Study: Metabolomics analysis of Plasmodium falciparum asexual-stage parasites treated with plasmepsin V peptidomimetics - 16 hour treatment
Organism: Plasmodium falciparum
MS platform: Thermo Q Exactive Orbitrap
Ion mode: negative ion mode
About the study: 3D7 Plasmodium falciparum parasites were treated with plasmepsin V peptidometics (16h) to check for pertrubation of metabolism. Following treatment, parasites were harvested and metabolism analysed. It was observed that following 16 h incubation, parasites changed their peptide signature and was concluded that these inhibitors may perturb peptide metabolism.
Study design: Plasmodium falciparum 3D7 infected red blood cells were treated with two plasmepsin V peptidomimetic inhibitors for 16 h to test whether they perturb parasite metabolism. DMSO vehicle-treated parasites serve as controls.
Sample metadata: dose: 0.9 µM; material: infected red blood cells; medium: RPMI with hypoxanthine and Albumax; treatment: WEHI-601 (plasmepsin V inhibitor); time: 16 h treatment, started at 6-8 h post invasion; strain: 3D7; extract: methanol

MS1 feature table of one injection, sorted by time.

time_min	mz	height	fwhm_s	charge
31.21	772.747	5.9e4	8	-
31.22	114.936	1.8e5	7	-
31.22	100.979	7.2e4	8	-
31.22	939.708	6.5e4	10	-
31.24	303.909	1.0e5	9	-
31.24	833.745	9.7e4	20	-
31.24	228.908	7.8e4	27	-
31.24	100.997	6.2e4	6	-
31.24	527.332	5.5e4	7	-
31.26	732.429	7.3e4	19	-
31.26	906.736	5.6e4	19	-
31.27	727.781	1.0e5	10	-
31.27	1003.671	9.8e4	35	-
31.29	666.282	1.4e5	15	-
31.29	736.798	1.0e5	5	-
31.29	188.906	8.7e4	18	-
31.29	557.842	8.0e4	13	-
31.30	122.983	1.0e5	7	-
31.30	716.791	9.6e4	24	-
31.30	100.998	9.0e4	4	-
31.30	228.970	9.0e4	8	-
31.30	560.317	8.1e4	20	-
31.30	188.916	6.5e4	8	-
31.30	122.951	6.0e4	13	-
31.30	228.889	5.5e4	14	-
31.32	694.808	9.3e4	7	-
31.34	898.212	6.6e4	8	-
31.34	100.973	6.0e4	6	-
31.34	730.787	5.8e4	5	-
31.34	704.109	5.8e4	8	-
31.37	739.435	6.7e4	6	-
31.37	100.978	5.7e4	10	-
31.38	1049.985	7.5e4	8	-
31.38	803.072	5.8e4	13	-
31.38	504.859	5.6e4	13	-
31.38	789.781	5.5e4	7	-
31.40	966.015	9.5e4	13	-
31.40	845.229	7.6e4	14	-
31.42	758.777	1.0e5	39	-
31.42	1001.334	8.8e4	14	-
31.43	122.958	8.0e4	27	-
31.45	1120.631	7.0e4	7	-
31.45	792.745	6.7e4	7	-
31.46	979.346	9.4e4	12	-
31.46	325.904	6.7e4	8	-
31.46	420.877	6.7e4	5	-
31.46	122.977	6.1e4	12	-
31.46	1015.676	6.0e4	11	-
31.50	866.720	1.1e5	34	-
31.51	652.816	8.6e4	10	-
31.51	122.951	6.7e4	10	-
31.55	769.773	8.4e4	10	-
31.55	122.977	6.9e4	8	-
31.55	984.175	6.6e4	8	-
31.56	838.060	1.3e5	9	-
31.56	1089.638	9.9e4	14	-
31.56	732.763	6.3e4	9	-
31.56	928.717	6.0e4	8	-
31.56	710.119	5.8e4	8	-
31.58	686.280	1.2e5	11	-
31.58	792.747	5.6e4	8	-
31.59	694.808	1.0e5	30	-
31.59	188.906	9.5e4	7	-
31.59	228.908	7.8e4	8	-
31.59	100.996	7.3e4	6	-
31.59	100.973	6.9e4	4	-
31.59	652.789	5.7e4	9	-
31.63	122.956	6.8e4	11	-
31.64	661.451	7.2e4	14	-
31.64	96.970	5.6e4	12	-
31.66	719.097	8.2e4	5	-
31.66	931.192	7.0e4	13	-
31.67	1001.337	7.8e4	6	-
31.67	727.780	7.6e4	3	-
31.67	906.736	6.5e4	16	-
31.71	188.968	1.2e5	6	-
31.71	122.983	9.4e4	6	-
31.71	188.916	8.1e4	7	-
31.71	100.998	7.5e4	7	-
31.71	580.816	6.6e4	13	-
31.71	228.901	6.4e4	11	-
31.71	1037.156	5.5e4	8	-
31.72	966.014	8.3e4	12	-
31.72	641.825	8.0e4	8	-
31.74	1071.978	8.7e4	20	-
31.75	1056.651	8.4e4	8	-
31.75	122.958	7.4e4	22	-
31.75	875.737	5.7e4	14	-
31.77	1085.312	6.3e4	8	-
31.77	825.062	6.0e4	6	-
31.79	121.030	5.7e4	4	-
31.85	758.780	1.0e5	11	-
31.85	919.702	6.0e4	6	-
31.88	100.997	7.5e4	5	-
